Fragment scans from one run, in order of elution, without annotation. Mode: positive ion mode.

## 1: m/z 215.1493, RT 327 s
m=156.987 i=999
m=174.994 i=937
m=203.121 i=937
m=213.136 i=895
m=170.984 i=833
m=154.974 i=791
m=121.090 i=666
m=120.133 i=603
m=184.099 i=603
m=197.983 i=583

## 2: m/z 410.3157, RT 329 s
m=252.238 i=999
m=395.212 i=979
m=351.026 i=960
m=371.015 i=920
m=349.950 i=881
m=408.065 i=881
m=131.089 i=862
m=135.007 i=803
m=353.013 i=803
m=351.993 i=783
m=334.129 i=764
m=130.962 i=744
m=323.950 i=744
m=341.240 i=744
m=323.198 i=724
m=298.971 i=705
m=338.333 i=705
m=265.122 i=666
m=353.275 i=666
m=199.245 i=646
m=266.248 i=626
m=407.213 i=626
m=367.013 i=607
m=343.890 i=587
m=376.312 i=587
m=254.922 i=568
m=329.157 i=529
m=365.976 i=529
m=277.167 i=509
m=279.245 i=509
m=349.146 i=470
m=320.076 i=333
m=391.911 i=333
m=297.260 i=274
m=321.733 i=215
m=369.147 i=215

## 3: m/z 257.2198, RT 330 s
m=103.076 i=999
m=196.915 i=920
m=131.110 i=823
m=200.106 i=803
m=182.870 i=783
m=239.123 i=705
m=181.157 i=666
m=238.127 i=666
m=239.154 i=666
m=214.927 i=588
m=215.253 i=588
m=255.192 i=333

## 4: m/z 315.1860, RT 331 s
m=225.091 i=999
m=293.021 i=999
m=294.112 i=886
m=279.311 i=867
m=313.218 i=792
m=308.341 i=773
m=289.909 i=754
m=275.163 i=660
m=313.302 i=547
m=127.885 i=490
m=290.930 i=490
m=133.051 i=358
m=275.031 i=358
m=236.010 i=283
m=157.060 i=113

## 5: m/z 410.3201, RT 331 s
m=319.119 i=999
m=125.077 i=877
m=388.668 i=859
m=137.136 i=789
m=322.166 i=701
m=339.340 i=666
m=341.253 i=666
m=390.880 i=666
m=408.246 i=666
m=174.081 i=631
m=369.204 i=631
m=385.266 i=614
m=262.969 i=526
m=353.211 i=491
m=321.851 i=403
m=364.216 i=403
m=344.222 i=280
m=371.920 i=263
m=214.215 i=193
m=374.195 i=140
m=178.055 i=105

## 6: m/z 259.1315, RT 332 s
m=257.102 i=999
m=257.247 i=881
m=193.122 i=799
m=115.081 i=635
m=193.086 i=552
m=168.090 i=505
m=134.110 i=493
m=112.997 i=482
m=166.982 i=482
m=118.997 i=435
m=135.012 i=435
m=153.124 i=435
m=211.203 i=423
m=223.051 i=411
m=243.197 i=411
m=257.177 i=411
m=225.145 i=400
m=131.004 i=353
m=214.924 i=305
m=113.111 i=176
m=212.089 i=141
m=165.059 i=70

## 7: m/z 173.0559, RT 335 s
m=130.966 i=999
m=129.119 i=766
m=116.145 i=711
m=115.043 i=655
m=156.086 i=544
m=130.013 i=533
m=130.164 i=522
m=155.068 i=500
m=125.986 i=466
m=113.022 i=455
m=156.858 i=455
m=144.926 i=444
m=171.060 i=444
m=130.045 i=433
m=160.949 i=433
m=107.878 i=422
m=155.034 i=388
m=171.135 i=144
m=121.945 i=133
m=171.224 i=111

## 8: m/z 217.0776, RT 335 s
m=196.935 i=999
m=142.125 i=981
m=174.994 i=962
m=107.049 i=944
m=123.075 i=722
m=136.966 i=703
m=206.962 i=481

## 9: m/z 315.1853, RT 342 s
m=313.164 i=999
m=99.081 i=962
m=269.015 i=925
m=82.982 i=851
m=313.210 i=795
m=128.113 i=740
m=139.114 i=703
m=255.033 i=684
m=299.254 i=684
m=237.876 i=666
m=277.890 i=666
m=216.900 i=592
m=271.926 i=592
m=256.982 i=573
m=199.015 i=555
m=255.056 i=444
m=280.970 i=352
m=277.210 i=222

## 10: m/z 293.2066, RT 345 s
m=160.135 i=999
m=273.217 i=370
m=291.219 i=206
m=101.063 i=197
m=291.123 i=192
m=127.146 i=169
m=160.881 i=164
m=102.092 i=131
m=114.855 i=117

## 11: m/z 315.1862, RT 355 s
m=236.255 i=999
m=238.106 i=796
m=296.808 i=796
m=98.980 i=779
m=256.000 i=762
m=313.196 i=711
m=204.783 i=694
m=226.084 i=660
m=313.143 i=474
m=99.130 i=372

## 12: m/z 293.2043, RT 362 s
m=160.138 i=999
m=160.182 i=191
m=119.958 i=179
m=144.089 i=179
m=161.137 i=160
m=272.250 i=156
m=273.210 i=156
m=86.092 i=145
m=118.995 i=141
m=211.773 i=141
m=272.985 i=141
m=116.110 i=137
m=100.067 i=130
m=142.128 i=118
m=162.196 i=107
m=212.135 i=61

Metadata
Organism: Homo sapiens
MS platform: maXis
Preparation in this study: Moist swabs (50% ethanol), extracted in ethanol-water (1:1); reverse-phase C18 LC, ESI positive, Bruker maXis Impact MS/MS.
Sample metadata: material: skin swab
Project: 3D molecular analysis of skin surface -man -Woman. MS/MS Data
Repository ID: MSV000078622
